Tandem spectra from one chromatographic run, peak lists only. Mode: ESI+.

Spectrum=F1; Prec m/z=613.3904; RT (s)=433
|ProductMz|Height|
|:-:|:-:|
|131.0763|20|
|577.3741|20|
|577.8881|14|
|578.3819|7|
|611.3809|5|
|613.3877|100|

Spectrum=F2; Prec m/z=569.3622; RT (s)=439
|ProductMz|Height|
|:-:|:-:|
|117.0947|4|
|165.0948|3|
|175.1346|3|
|361.1877|3|
|533.8439|2|
|540.8629|2|
|569.3610|100|

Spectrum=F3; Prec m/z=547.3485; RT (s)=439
|ProductMz|Height|
|:-:|:-:|
|375.2010|4|
|505.3227|4|
|511.3476|6|
|523.3301|3|
|547.3476|100|

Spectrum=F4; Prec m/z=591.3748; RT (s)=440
|ProductMz|Height|
|:-:|:-:|
|555.3688|4|
|591.3742|100|

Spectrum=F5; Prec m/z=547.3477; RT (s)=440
|ProductMz|Height|
|:-:|:-:|
|117.0956|3|
|375.2064|2|
|505.3271|4|
|547.3453|100|

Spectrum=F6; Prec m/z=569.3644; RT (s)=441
|ProductMz|Height|
|:-:|:-:|
|533.3516|3|
|569.3601|100|

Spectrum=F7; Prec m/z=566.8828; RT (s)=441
|ProductMz|Height|
|:-:|:-:|
|99.0874|63|
|165.0970|93|
|564.3708|100|

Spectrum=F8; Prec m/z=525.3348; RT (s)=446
|ProductMz|Height|
|:-:|:-:|
|184.0792|24|
|341.3118|5|
|496.3294|5|
|525.3344|100|

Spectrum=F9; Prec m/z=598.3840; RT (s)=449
|ProductMz|Height|
|:-:|:-:|
|117.0964|8|
|131.0744|11|
|562.3739|11|
|562.8490|7|
|563.8828|7|
|598.3837|100|

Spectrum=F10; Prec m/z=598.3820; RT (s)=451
|ProductMz|Height|
|:-:|:-:|
|99.0854|2|
|131.0766|3|
|562.3718|2|
|562.8731|4|
|569.8893|3|
|598.3831|100|

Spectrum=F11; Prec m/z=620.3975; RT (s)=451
|ProductMz|Height|
|:-:|:-:|
|558.0032|3|
|584.3865|4|
|584.8868|4|
|620.3978|100|

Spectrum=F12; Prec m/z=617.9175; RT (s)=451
|ProductMz|Height|
|:-:|:-:|
|175.1374|100|
|233.1814|66|
|579.3380|59|

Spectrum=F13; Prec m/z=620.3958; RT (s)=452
|ProductMz|Height|
|:-:|:-:|
|117.0950|4|
|233.1757|3|
|617.4341|3|
|620.3958|100|

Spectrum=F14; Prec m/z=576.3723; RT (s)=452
|ProductMz|Height|
|:-:|:-:|
|103.0433|3|
|117.0980|4|
|574.3784|3|
|576.3690|100|

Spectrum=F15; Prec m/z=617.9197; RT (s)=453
|ProductMz|Height|
|:-:|:-:|
|117.0958|93|
|289.1300|84|
|540.0031|80|
|614.4053|100|

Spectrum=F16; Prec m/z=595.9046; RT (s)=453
|ProductMz|Height|
|:-:|:-:|
|103.0436|42|
|117.0961|100|
|175.1390|36|
|361.1915|58|
|419.2243|36|
|477.2593|35|
|592.8918|34|

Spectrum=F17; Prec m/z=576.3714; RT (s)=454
|ProductMz|Height|
|:-:|:-:|
|117.0979|3|
|175.1406|3|
|375.2023|4|
|547.3622|4|
|576.3689|100|

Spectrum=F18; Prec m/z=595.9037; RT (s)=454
|ProductMz|Height|
|:-:|:-:|
|477.2638|62|
|535.2995|76|
|562.3715|78|
|569.3787|100|
|593.3508|79|

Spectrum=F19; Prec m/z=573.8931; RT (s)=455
|ProductMz|Height|
|:-:|:-:|
|117.0929|100|
|433.2381|96|
|547.3672|100|

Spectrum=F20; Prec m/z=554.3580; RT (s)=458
|ProductMz|Height|
|:-:|:-:|
|117.0960|6|
|554.3574|100|

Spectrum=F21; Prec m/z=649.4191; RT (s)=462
|ProductMz|Height|
|:-:|:-:|
|613.4077|5|
|649.4174|100|

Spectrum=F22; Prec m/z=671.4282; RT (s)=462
|ProductMz|Height|
|:-:|:-:|
|117.0958|5|
|187.1129|3|
|671.4286|100|

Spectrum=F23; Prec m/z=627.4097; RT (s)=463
|ProductMz|Height|
|:-:|:-:|
|87.0483|3|
|117.0962|6|
|131.0767|4|
|175.1399|4|
|591.3952|6|
|627.4043|100|

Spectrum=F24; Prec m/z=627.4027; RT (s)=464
|ProductMz|Height|
|:-:|:-:|
|117.0964|4|
|175.1377|7|
|233.1762|5|
|591.3898|4|
|593.3526|3|
|627.4028|100|

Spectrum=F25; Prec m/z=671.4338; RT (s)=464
|ProductMz|Height|
|:-:|:-:|
|103.0464|5|
|175.1342|5|
|565.3192|5|
|642.4237|5|
|671.4266|100|

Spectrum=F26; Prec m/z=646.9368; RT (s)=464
|ProductMz|Height|
|:-:|:-:|
|99.0877|77|
|103.0453|70|
|117.0963|100|
|463.2533|80|
|620.4126|98|
|643.4241|88|

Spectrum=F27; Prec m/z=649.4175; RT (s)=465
|ProductMz|Height|
|:-:|:-:|
|87.0503|2|
|117.0964|4|
|133.0925|3|
|175.1397|3|
|347.1723|2|
|613.3981|2|
|637.3649|3|
|647.4322|2|
|649.4142|100|

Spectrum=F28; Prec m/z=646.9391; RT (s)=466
|ProductMz|Height|
|:-:|:-:|
|117.0980|100|
|157.1069|62|
|175.1402|58|
|463.2556|59|
|643.4232|61|

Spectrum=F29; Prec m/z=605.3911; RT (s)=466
|ProductMz|Height|
|:-:|:-:|
|103.0464|4|
|576.8891|4|
|605.3887|100|

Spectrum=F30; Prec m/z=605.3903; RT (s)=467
|ProductMz|Height|
|:-:|:-:|
|117.0962|4|
|165.0938|8|
|603.4177|2|
|605.3909|100|

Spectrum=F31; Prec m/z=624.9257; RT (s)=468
|ProductMz|Height|
|:-:|:-:|
|117.0975|18|
|157.1247|9|
|175.1375|9|
|540.0009|13|
|621.4210|14|
|622.0323|100|
|622.4146|8|
|623.0265|18|

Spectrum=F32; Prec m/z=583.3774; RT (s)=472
|ProductMz|Height|
|:-:|:-:|
|554.3773|8|
|554.8804|6|
|583.3777|100|

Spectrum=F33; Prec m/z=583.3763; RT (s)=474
|ProductMz|Height|
|:-:|:-:|
|554.3735|6|
|583.3750|100|

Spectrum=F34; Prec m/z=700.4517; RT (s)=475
|ProductMz|Height|
|:-:|:-:|
|117.0942|8|
|175.1367|9|
|233.1809|4|
|700.4518|100|

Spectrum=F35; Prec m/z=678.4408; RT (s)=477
|ProductMz|Height|
|:-:|:-:|
|99.0870|3|
|103.0445|4|
|117.0964|5|
|163.1021|3|
|678.4391|100|

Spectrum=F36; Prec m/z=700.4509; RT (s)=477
|ProductMz|Height|
|:-:|:-:|
|117.0972|5|
|233.1791|3|
|313.2010|3|
|389.2542|3|
|700.4510|100|

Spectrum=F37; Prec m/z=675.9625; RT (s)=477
|ProductMz|Height|
|:-:|:-:|
|103.0428|48|
|117.0968|56|
|157.1269|51|
|175.1384|100|
|637.3874|35|
|672.9553|30|

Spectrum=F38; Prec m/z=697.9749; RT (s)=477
|ProductMz|Height|
|:-:|:-:|
|117.0954|71|
|157.1248|70|
|175.1376|82|
|681.3965|75|
|694.4626|100|
|694.9649|97|

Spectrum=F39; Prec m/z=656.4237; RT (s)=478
|ProductMz|Height|
|:-:|:-:|
|87.0486|2|
|99.0852|2|
|117.0956|6|
|175.1387|3|
|477.2776|3|
|535.3100|3|
|656.4229|100|

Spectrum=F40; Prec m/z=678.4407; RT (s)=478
|ProductMz|Height|
|:-:|:-:|
|99.0859|2|
|117.0960|3|
|175.1371|7|
|313.2076|3|
|389.2554|2|
|463.2582|3|
|649.4371|3|
|678.4364|100|

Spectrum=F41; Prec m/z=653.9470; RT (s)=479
|ProductMz|Height|
|:-:|:-:|
|99.0835|42|
|115.0817|40|
|117.0951|66|
|157.1256|54|
|175.1362|73|
|233.1787|42|
|419.2303|100|
|477.2591|48|
|627.4188|41|
|651.4017|68|

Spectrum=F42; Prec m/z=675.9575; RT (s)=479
|ProductMz|Height|
|:-:|:-:|
|99.0852|39|
|103.0453|66|
|117.0957|100|
|175.1382|51|
|579.3253|43|
|672.4504|70|

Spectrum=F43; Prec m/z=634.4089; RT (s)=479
|ProductMz|Height|
|:-:|:-:|
|115.0831|3|
|117.0959|7|
|175.1364|5|
|632.4073|5|
|634.4102|100|

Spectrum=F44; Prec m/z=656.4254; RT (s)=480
|ProductMz|Height|
|:-:|:-:|
|117.0949|3|
|157.1084|3|
|175.1385|2|
|186.1308|2|
|303.1443|2|
|331.2021|2|
|477.2707|2|
|593.3467|4|
|651.3932|4|
|656.4232|100|

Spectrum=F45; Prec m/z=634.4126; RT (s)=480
|ProductMz|Height|
|:-:|:-:|
|175.1354|6|
|605.4212|3|
|631.4063|5|
|634.4099|100|

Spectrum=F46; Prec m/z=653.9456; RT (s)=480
|ProductMz|Height|
|:-:|:-:|
|117.0972|100|
|157.1118|59|
|389.2490|43|
|650.4368|89|

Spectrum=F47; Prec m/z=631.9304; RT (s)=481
|ProductMz|Height|
|:-:|:-:|
|117.0967|100|

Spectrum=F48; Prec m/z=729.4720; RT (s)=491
|ProductMz|Height|
|:-:|:-:|
|117.0973|8|
|175.1341|6|
|186.1303|3|
|729.4728|100|

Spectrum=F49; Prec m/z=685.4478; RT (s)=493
|ProductMz|Height|
|:-:|:-:|
|108.0911|5|
|117.0977|6|
|175.1379|6|
|621.4064|4|
|685.4451|100|

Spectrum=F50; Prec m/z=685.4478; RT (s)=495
|ProductMz|Height|
|:-:|:-:|
|99.0879|3|
|117.0956|7|
|157.1169|3|
|175.1396|3|
|419.2312|3|
|447.2976|3|
|656.4383|3|
|685.4460|100|

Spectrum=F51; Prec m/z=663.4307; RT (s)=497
|ProductMz|Height|
|:-:|:-:|
|549.3441|3|
|663.4332|100|

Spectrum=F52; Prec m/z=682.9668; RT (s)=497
|ProductMz|Height|
|:-:|:-:|
|117.0960|76|
|157.1084|67|
|175.1399|100|
|233.1796|59|
|679.4600|85|

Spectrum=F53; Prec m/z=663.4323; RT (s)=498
|ProductMz|Height|
|:-:|:-:|
|117.0949|4|
|433.2395|3|
|607.3615|4|
|634.4314|5|
|663.4310|100|

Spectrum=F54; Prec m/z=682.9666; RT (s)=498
|ProductMz|Height|
|:-:|:-:|
|117.0975|39|
|131.0712|38|
|477.2715|33|
|679.4554|100|
|679.9600|41|

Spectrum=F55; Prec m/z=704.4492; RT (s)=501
|ProductMz|Height|
|:-:|:-:|
|157.1306|2|
|175.1362|2|
|184.0777|6|
|700.9724|6|
|701.4705|9|
|704.4454|100|

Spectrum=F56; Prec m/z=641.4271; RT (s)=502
|ProductMz|Height|
|:-:|:-:|
|117.0942|6|
|186.1283|4|
|233.1743|4|
|447.2931|7|
|612.4119|6|
|641.4202|100|

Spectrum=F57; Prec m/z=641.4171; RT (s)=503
|ProductMz|Height|
|:-:|:-:|
|108.0926|5|
|133.0907|5|
|137.1116|3|
|175.1419|3|
|186.1265|4|
|505.3000|3|
|612.4187|5|
|612.9098|4|
|641.4215|100|

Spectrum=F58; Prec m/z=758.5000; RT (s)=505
|ProductMz|Height|
|:-:|:-:|
|117.0962|10|
|133.0910|3|
|157.1089|4|
|157.1284|4|
|175.1373|3|
|186.1286|4|
|244.1631|3|
|331.2194|3|
|333.1577|3|
|389.2589|6|
|438.2873|3|
|447.2955|4|
|505.3340|3|
|563.3716|3|
|565.3292|4|
|756.4820|2|
|758.4913|100|

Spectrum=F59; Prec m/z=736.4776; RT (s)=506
|ProductMz|Height|
|:-:|:-:|
|117.0952|6|
|157.1100|4|
|175.1378|3|
|233.1767|3|
|331.2138|2|
|389.2454|3|
|405.2048|3|
|447.2952|4|
|463.2506|3|
|506.3430|2|
|521.2960|2|
|563.3770|3|
|579.3263|2|
|637.3961|3|
|736.4788|100|

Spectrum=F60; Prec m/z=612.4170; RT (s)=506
|ProductMz|Height|
|:-:|:-:|
|117.0950|9|
|313.1964|3|
|389.2455|4|
|612.4153|100|

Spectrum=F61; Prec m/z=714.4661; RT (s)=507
|ProductMz|Height|
|:-:|:-:|
|103.0434|3|
|115.0822|2|
|117.0957|6|
|118.0980|3|
|175.1386|3|
|419.2215|3|
|447.3005|4|
|535.3173|3|
|593.3629|3|
|709.4229|4|
|714.4667|100|

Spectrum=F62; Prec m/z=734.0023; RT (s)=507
|ProductMz|Height|
|:-:|:-:|
|117.0960|100|
|133.0898|45|
|175.1377|73|
|233.1787|38|
|505.3352|38|
|695.4170|40|
|730.5073|93|

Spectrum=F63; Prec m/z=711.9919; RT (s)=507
|ProductMz|Height|
|:-:|:-:|
|99.0852|26|
|108.0910|37|
|117.0956|100|
|157.1070|27|
|313.2031|40|
|419.2308|33|
|447.2921|34|
|535.3024|30|
|593.3546|39|
|709.4418|41|

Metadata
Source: Mus musculus
Instrument: impact
Time: day 14 post-infection
Infection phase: post
Treatment: Trypanosoma cruzi infection (CL+Luc)
Health: Chagas disease (infected)
Latitude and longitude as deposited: 32.84 N, 117.26 W
Extract: 50% methanol
Method: LC-MS C18 positive ESI, maXis Impact
Material: feces
Accession: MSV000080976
